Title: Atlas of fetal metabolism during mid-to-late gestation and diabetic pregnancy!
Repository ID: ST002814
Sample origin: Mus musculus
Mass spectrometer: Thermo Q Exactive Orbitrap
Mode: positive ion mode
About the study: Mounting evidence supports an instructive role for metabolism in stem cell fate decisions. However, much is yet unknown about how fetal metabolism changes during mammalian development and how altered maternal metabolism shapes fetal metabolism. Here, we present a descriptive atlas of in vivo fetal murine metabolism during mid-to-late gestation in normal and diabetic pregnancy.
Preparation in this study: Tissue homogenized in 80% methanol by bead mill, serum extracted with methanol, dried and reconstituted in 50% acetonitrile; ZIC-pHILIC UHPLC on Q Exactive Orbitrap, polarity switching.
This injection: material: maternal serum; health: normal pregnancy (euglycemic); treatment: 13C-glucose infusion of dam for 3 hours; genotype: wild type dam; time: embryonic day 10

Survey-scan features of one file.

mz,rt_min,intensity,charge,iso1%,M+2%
970.1413,6.18,6.8e4,3,116,-
364.0906,6.18,6.6e4,-,-,-
204.0625,6.18,6.5e4,-,-,-
162.1255,6.18,6.3e4,-,-,-
236.1231,6.18,5.4e4,-,-,-
970.9205,6.18,4.9e4,-,-,-
182.0146,6.18,4.5e4,-,-,-
175.0572,6.18,4.5e4,-,-,-
133.0196,6.18,3.4e4,-,-,-
445.1633,6.18,3.1e4,-,-,-
968.5842,6.18,2.8e4,-,-,-
795.2526,6.18,2.1e4,-,-,-
146.9799,6.18,1.9e4,-,-,-
162.1036,6.24,2.2e5,-,-,-
162.1687,6.24,1.4e5,-,-,-
160.1885,6.24,9.9e4,-,-,-
970.2543,6.24,8.4e4,-,-,-
737.2480,6.24,8.3e4,-,-,-
162.1225,6.24,7.9e4,-,-,-
876.1336,6.24,5.7e4,2,84,-
232.1171,6.24,5.7e4,-,-,-
160.1050,6.24,5.2e4,-,-,-
160.1187,6.24,5.0e4,-,-,-
160.1467,6.24,3.8e4,-,-,-
972.2570,6.24,3.4e4,-,-,-
657.1701,6.24,3.2e4,-,-,-
123.0781,6.24,2.4e4,-,-,-
219.0969,6.29,2.3e5,-,-,-
163.1092,6.29,1.6e5,-,-,-
188.0347,6.29,1.1e5,-,-,-
212.1257,6.29,8.9e4,-,-,-
201.1228,6.29,5.6e4,-,-,-
876.3339,6.29,5.5e4,2,72,-
971.9251,6.29,5.2e4,-,-,-
365.1727,6.29,4.0e4,-,-,-
200.0579,6.29,3.5e4,-,-,-
734.1434,6.29,2.8e4,-,-,-
638.1556,6.29,2.5e4,-,-,-
104.0730,6.29,2.1e4,-,-,-
206.0662,6.29,1.7e4,-,-,-
203.1385,6.34,3.5e5,1,12,-
162.1657,6.34,2.9e5,-,-,-
162.1050,6.34,2.7e5,-,-,-
162.1064,6.34,2.5e5,-,-,-
160.1260,6.34,2.0e5,-,-,-
160.1855,6.34,1.8e5,-,-,-
160.1271,6.34,1.7e5,-,-,-
161.1300,6.34,9.3e4,-,-,-
162.0834,6.34,9.0e4,-,-,-
162.1215,6.34,8.8e4,-,-,-
876.4343,6.34,7.2e4,-,-,-
175.1323,6.34,7.2e4,-,-,-
173.0552,6.34,7.2e4,-,-,-
213.0841,6.34,7.1e4,-,-,-
306.0244,6.34,5.3e4,-,-,-
175.0984,6.34,5.3e4,-,-,-
876.0314,6.34,4.5e4,2,123,-
116.1433,6.34,4.1e4,-,-,-
313.0174,6.34,3.9e4,-,-,-
160.1224,6.34,3.5e4,-,-,-
112.0757,6.34,3.3e4,-,-,-
874.9318,6.34,3.0e4,-,-,-
874.7330,6.34,2.5e4,2,156,-
205.0854,6.34,2.2e4,-,-,-
160.1562,6.40,2.0e5,-,-,-
162.0595,6.40,1.5e5,-,-,-
144.1015,6.40,1.5e5,-,-,-
213.0629,6.40,1.0e5,-,-,-
790.2746,6.40,9.4e4,1,53,-
247.1281,6.40,8.8e4,-,-,-
656.1670,6.40,7.0e4,-,-,-
289.0457,6.40,6.8e4,-,-,-
176.1048,6.40,6.5e4,-,-,-
311.0202,6.40,6.3e4,-,-,-
386.1940,6.40,5.7e4,-,-,-
349.2070,6.40,4.8e4,-,-,-
781.2192,6.40,4.1e4,-,-,-
827.2621,6.40,3.6e4,-,-,-
219.0709,6.40,3.1e4,-,-,-
875.6343,6.40,2.1e4,-,-,-
315.0160,6.40,2.0e4,-,-,-
164.0663,6.40,1.9e4,-,-,-
166.0970,6.40,1.5e4,-,-,-
719.2371,6.45,1.2e5,1,53,-
175.0452,6.45,8.0e4,-,-,-
175.0810,6.45,7.3e4,-,-,-
175.0998,6.45,5.9e4,-,-,-
175.1152,6.45,4.8e4,-,-,-
230.1016,6.45,3.7e4,-,-,-
385.1274,6.45,3.5e4,-,-,-
133.0969,6.51,1.6e5,-,-,-
170.0419,6.51,1.3e5,-,-,-
276.1432,6.51,4.9e4,-,-,-
147.0219,6.51,3.4e4,-,-,-
129.0657,6.51,2.8e4,-,-,-
261.1202,6.51,2.4e4,-,-,-
90.0917,6.51,1.6e4,-,-,-
419.1368,6.56,8.9e4,-,-,-
163.0531,6.56,8.8e4,-,-,-
342.2010,6.56,3.5e4,-,-,-
853.4941,6.56,2.2e4,-,-,-
104.0595,6.56,2.1e4,-,-,-
149.1281,6.61,2.0e5,-,-,-
755.2142,6.61,1.2e5,-,-,-
212.1777,6.61,1.1e5,-,-,-
262.1278,6.61,9.0e4,-,-,-
247.0570,6.61,7.7e4,-,-,-
271.0893,6.61,3.3e4,-,-,-
104.0425,6.61,2.7e4,-,-,-
259.0917,6.67,3.0e5,1,20,-
263.1228,6.67,2.3e5,1,13,-
205.0678,6.67,1.5e5,-,-,-
185.0553,6.67,1.4e5,-,-,-
674.1332,6.67,7.7e4,-,-,-
435.0778,6.67,4.3e4,-,-,-
361.1704,6.67,3.3e4,-,-,-
334.1385,6.67,3.1e4,-,-,-
676.1303,6.67,3.0e4,-,-,-
413.0958,6.72,1.5e5,-,-,-
199.0361,6.72,1.4e5,-,-,-
168.0764,6.72,1.3e5,-,-,-
256.1646,6.72,1.1e5,-,-,-
102.1279,6.72,9.8e4,-,-,-
301.1416,6.72,7.2e4,-,-,-
202.0679,6.72,7.0e4,-,-,-
258.0439,6.72,6.4e4,-,-,-
212.0735,6.72,6.0e4,-,-,-
755.0169,6.72,5.0e4,-,-,-
318.9377,6.72,4.7e4,-,-,-
315.0788,6.72,4.1e4,-,-,-
238.0915,6.72,4.1e4,-,-,-
216.0624,6.72,3.1e4,-,-,-
204.0973,6.72,2.8e4,-,-,-
761.0088,6.72,2.8e4,-,-,-
222.0965,6.72,2.5e4,-,-,-
220.0811,6.72,2.5e4,-,-,-
300.0761,6.72,2.1e4,-,-,-
212.0114,6.77,1.7e5,-,-,-
313.9821,6.77,1.5e5,-,-,-
76.0398,6.77,1.4e5,-,-,-
122.0269,6.77,1.2e5,-,-,-
248.1120,6.77,1.1e5,-,-,-
176.1277,6.77,8.6e4,-,-,-
124.8972,6.77,6.4e4,-,-,-
126.8951,6.77,6.3e4,-,-,-
312.9857,6.77,4.6e4,-,-,-
190.0494,6.77,3.6e4,-,-,-
142.8689,6.77,2.0e4,-,-,-
206.1019,6.77,2.0e4,-,-,-
200.1123,6.82,1.7e5,-,-,-
198.0213,6.82,1.0e5,-,-,-
189.1061,6.82,1.0e5,-,-,-
198.1242,6.82,7.9e4,-,-,-
258.1270,6.82,6.9e4,-,-,-
165.0754,6.82,6.5e4,-,-,-
255.1168,6.82,4.8e4,-,-,-
210.0607,6.82,4.7e4,-,-,-
263.0687,6.82,4.2e4,-,-,-
718.0191,6.82,3.5e4,-,-,-
168.0685,6.82,2.7e4,-,-,-
282.1173,6.87,2.2e5,1,32,-
176.0774,6.87,2.2e5,-,-,-
120.0503,6.87,2.1e5,-,-,-
116.0455,6.87,2.0e5,-,-,-
338.0488,6.87,1.9e5,-,-,-
707.0730,6.87,1.9e5,-,-,-
252.1068,6.87,1.8e5,1,29,23
198.0675,6.87,1.7e5,-,-,-
192.0651,6.87,1.5e5,-,-,-
301.0734,6.87,1.4e5,-,-,-
340.0459,6.87,1.4e5,-,-,-
212.1049,6.87,1.2e5,-,-,-
166.0698,6.87,1.2e5,-,-,-
721.0521,6.87,1.1e5,-,-,-
336.0519,6.87,1.1e5,-,-,-
120.0600,6.87,9.7e4,-,-,-
204.0861,6.87,9.1e4,-,-,-
288.1374,6.87,8.4e4,-,-,-
177.0430,6.87,8.1e4,-,-,-
446.0519,6.87,7.9e4,-,-,-
179.0401,6.87,7.1e4,-,-,-
274.0911,6.87,6.7e4,-,-,-
342.0431,6.87,6.6e4,-,-,-
79.0070,6.87,6.5e4,-,-,-
499.0549,6.87,6.4e4,-,-,-
501.0520,6.87,5.8e4,-,-,-
292.1016,6.87,5.6e4,-,-,-
181.0703,6.87,5.5e4,-,-,-
552.0582,6.87,4.9e4,-,-,-
305.0798,6.87,4.7e4,-,-,-
249.1206,6.87,3.9e4,-,-,-
287.0430,6.87,3.1e4,-,-,-
719.0555,6.92,3.5e5,-,-,-
212.1115,6.92,2.5e5,-,-,-
308.0898,6.92,2.4e5,-,-,-
183.0962,6.92,2.3e5,-,-,-
120.0700,6.92,2.1e5,-,-,-
162.0757,6.92,1.9e5,-,-,-
310.1120,6.92,1.7e5,-,-,-
224.0929,6.92,1.7e5,-,-,-
164.0289,6.92,1.5e5,-,-,-
127.0388,6.92,1.3e5,-,-,-
85.0288,6.92,1.2e5,-,-,-
169.0798,6.92,1.1e5,-,-,-
146.0526,6.92,1.1e5,-,-,-
256.1016,6.92,9.5e4,-,-,-
120.0712,6.92,9.1e4,-,-,-
79.2289,6.92,8.2e4,-,-,-
185.1030,6.92,7.9e4,-,-,-
197.0066,6.92,7.8e4,-,-,-
120.0580,6.92,7.0e4,-,-,-
135.0664,6.92,6.8e4,-,-,-
444.0550,6.92,6.7e4,-,-,-
285.0461,6.92,6.6e4,-,-,-
79.4508,6.92,6.5e4,-,-,-
144.0651,6.92,5.9e4,-,-,-
448.0490,6.92,5.6e4,-,-,-
497.0573,6.92,5.1e4,-,-,-
208.0633,6.92,4.7e4,-,-,-
147.0558,6.92,4.5e4,-,-,-
228.1072,6.92,4.2e4,-,-,-
246.1329,6.92,3.0e4,-,-,-
179.0545,6.97,2.4e5,-,-,-
307.0250,6.97,2.4e5,-,-,-
306.1476,6.97,2.2e5,-,-,-
290.1336,6.97,1.7e5,-,-,-
229.1175,6.97,1.6e5,-,-,-
151.0693,6.97,1.5e5,-,-,-
213.0936,6.97,1.4e5,-,-,-
121.0625,6.97,1.3e5,-,-,-
404.1005,6.97,1.0e5,-,-,-
193.0943,6.97,9.0e4,-,-,-
203.0145,6.97,8.7e4,-,-,-
303.1377,6.97,8.5e4,-,-,-
161.0915,6.97,8.4e4,-,-,-
293.0967,6.97,7.3e4,-,-,-
282.9405,6.97,6.5e4,-,-,-
249.1513,6.97,6.4e4,-,-,-
284.9381,6.97,6.4e4,-,-,-
84.0448,6.97,5.1e4,-,-,-
159.0760,6.97,5.0e4,-,-,-
160.0600,6.97,4.7e4,-,-,-
238.9910,6.97,3.9e4,-,-,-
189.0865,6.97,3.3e4,-,-,-
348.9940,6.97,3.2e4,-,-,-
675.1352,6.97,3.1e4,-,-,-
120.0511,7.02,3.4e5,-,-,-
331.1520,7.02,3.2e5,-,-,-
219.0468,7.02,3.0e5,1,21,-
120.0296,7.02,2.4e5,-,-,-
212.0618,7.02,2.3e5,-,-,-
188.1024,7.02,2.0e5,-,-,-
227.0630,7.02,1.4e5,-,-,-
176.0912,7.02,1.4e5,-,-,-
120.0786,7.02,1.3e5,-,-,-
771.2082,7.02,1.2e5,-,-,-
313.0451,7.02,8.4e4,-,-,-
774.2170,7.02,7.2e4,-,-,-
249.0941,7.02,6.6e4,-,-,-
112.0869,7.02,5.6e4,-,-,-
392.1205,7.02,5.3e4,-,-,-
714.3250,7.02,4.5e4,-,-,-
306.0289,7.02,4.1e4,-,-,-
383.0850,7.08,3.6e5,-,-,-
156.0817,7.08,2.3e5,-,-,-
735.2319,7.08,1.8e5,1,46,-
174.0868,7.08,1.7e5,-,-,-
405.0671,7.08,1.5e5,-,-,-
156.0849,7.08,1.4e5,-,-,-
250.0501,7.08,1.3e5,-,-,-
318.1284,7.08,1.2e5,-,-,-
156.0507,7.08,1.1e5,-,-,-
488.1763,7.08,9.4e4,-,-,-
494.1966,7.08,7.8e4,-,-,-
304.1491,7.08,7.4e4,-,-,-
249.2103,7.08,5.1e4,-,-,-
257.1486,7.08,5.1e4,-,-,-
367.1633,7.13,1.8e5,-,-,-
771.2434,7.13,1.3e5,-,-,-
280.0910,7.13,8.9e4,-,-,-
261.1193,7.13,7.8e4,-,-,-
749.9912,7.13,5.8e4,-,-,-
132.1155,7.18,2.7e5,-,-,-
244.0783,7.18,2.4e5,-,-,-
391.0996,7.18,2.3e5,-,-,-
156.0671,7.18,2.1e5,-,-,-
397.1199,7.18,2.0e5,1,21,-
156.0945,7.18,1.8e5,-,-,-
208.0688,7.18,1.7e5,-,-,-
156.0902,7.18,1.5e5,-,-,-
393.1060,7.18,1.2e5,-,-,-
82.0523,7.18,1.1e5,-,-,-
392.1027,7.18,1.1e5,-,-,-
250.0988,7.18,1.0e5,-,-,-
343.1519,7.18,9.7e4,-,-,-
386.1445,7.18,8.6e4,-,-,-
336.0860,7.18,8.2e4,-,-,-
390.1039,7.18,7.7e4,-,-,-
106.0863,7.18,7.0e4,-,-,-
392.1649,7.18,6.8e4,-,-,-
308.0282,7.18,5.1e4,-,-,-
219.0258,7.23,3.4e5,1,25,-
383.1140,7.23,2.9e5,-,-,-
389.1343,7.23,2.2e5,1,25,-
384.1175,7.23,1.5e5,-,-,-
225.0457,7.23,1.4e5,-,-,-
385.1210,7.23,1.3e5,-,-,-
245.0803,7.23,1.1e5,-,-,-
90.0453,7.23,9.1e4,-,-,-
386.1243,7.23,8.7e4,-,-,-
163.9773,7.23,5.6e4,-,-,-
114.0549,7.23,5.6e4,-,-,-
407.0738,7.23,5.1e4,-,-,-
276.1373,7.28,3.0e5,-,-,-
273.1273,7.28,2.6e5,-,-,-
271.1204,7.28,2.4e5,-,-,-
458.1651,7.28,1.3e5,-,-,-
273.0175,7.28,1.1e5,-,-,-
86.0604,7.28,1.0e5,-,-,-
464.1856,7.28,1.0e5,-,-,-
164.0912,7.28,7.9e4,-,-,-
374.0903,7.28,7.7e4,-,-,-
132.0881,7.33,3.5e5,-,-,-
465.0969,7.33,3.5e5,-,-,-
773.0750,7.33,2.9e5,-,-,-
523.0460,7.33,2.6e5,-,-,-
218.0789,7.33,2.5e5,-,-,-
151.0888,7.33,2.2e5,-,-,-
398.0317,7.33,2.1e5,-,-,-
310.1313,7.33,2.0e5,-,-,-
315.1480,7.33,2.0e5,-,-,-
272.1239,7.33,1.9e5,-,-,-
343.1631,7.33,1.7e5,-,-,-
389.1150,7.33,1.5e5,-,-,-
311.1345,7.33,1.4e5,-,-,-
747.2375,7.33,1.2e5,-,-,-
253.0314,7.33,1.2e5,-,-,-
705.2201,7.33,1.2e5,-,-,-
87.0789,7.33,1.0e5,-,-,-
312.1381,7.33,8.8e4,-,-,-
203.1020,7.33,5.3e4,-,-,-
590.1110,7.39,2.2e5,-,-,-
126.0591,7.39,1.5e5,-,-,-
715.1246,7.39,1.5e5,-,-,-
126.0061,7.39,1.4e5,-,-,-
72.0556,7.39,1.1e5,-,-,-
127.0203,7.39,8.3e4,-,-,-
789.5171,7.39,8.2e4,-,-,-
108.0114,7.44,3.4e5,-,-,-
147.0510,7.44,2.7e5,-,-,-
376.0495,7.44,2.6e5,-,-,-
129.0656,7.44,2.5e5,-,-,-
501.0641,7.44,2.4e5,-,-,-
626.0780,7.44,1.9e5,-,-,-
749.8905,7.44,1.4e5,-,-,-
518.0902,7.44,9.4e4,-,-,-
311.0201,7.44,6.1e4,-,-,-
148.0995,7.48,2.8e5,-,-,-
147.0634,7.48,2.6e5,-,-,-
130.0656,7.48,1.9e5,-,-,-
204.0859,7.48,5.8e4,-,-,-
249.0966,7.54,1.5e5,-,-,-
189.1228,7.54,1.3e5,-,-,-
522.1183,7.54,1.2e5,-,-,-
110.0271,7.54,1.1e5,-,-,-
515.1873,7.54,6.0e4,-,-,-
295.1513,7.59,3.6e5,-,-,-
762.2432,7.59,3.5e5,1,61,31
149.0626,7.59,2.3e5,-,-,-
147.0908,7.59,2.3e5,-,-,-
130.0888,7.59,2.3e5,-,-,-
130.0332,7.59,2.2e5,-,-,-
296.1547,7.59,1.6e5,-,-,-
250.1045,7.59,1.4e5,-,-,-
312.1029,7.59,1.3e5,-,-,-
130.0541,7.59,1.2e5,-,-,-
85.0480,7.59,1.0e5,-,-,-
272.0899,7.59,1.0e5,-,-,-
329.0817,7.59,9.7e4,-,-,-
345.0591,7.59,8.1e4,-,-,-
358.1628,7.64,3.4e5,1,28,-
147.0659,7.64,2.9e5,-,-,-
147.0876,7.64,2.1e5,-,-,-
130.0104,7.64,1.8e5,-,-,-
171.0759,7.64,1.8e5,-,-,-
249.0024,7.64,1.4e5,-,-,-
278.1238,7.64,6.8e4,-,-,-
161.1279,7.69,2.5e5,-,-,-
249.1535,7.69,1.3e5,-,-,-
306.1648,7.69,1.2e5,-,-,-
146.0920,7.69,1.0e5,-,-,-
234.0764,7.69,9.6e4,-,-,-
781.8127,7.69,5.9e4,-,-,-
832.2475,7.74,3.4e5,1,45,-
88.0390,7.74,1.1e5,-,-,-
143.1178,7.74,8.6e4,-,-,-
219.0969,7.79,2.6e5,-,-,-
216.9967,7.79,2.4e5,-,-,-
217.1181,7.79,2.2e5,-,-,-
456.0579,7.79,2.2e5,-,-,-
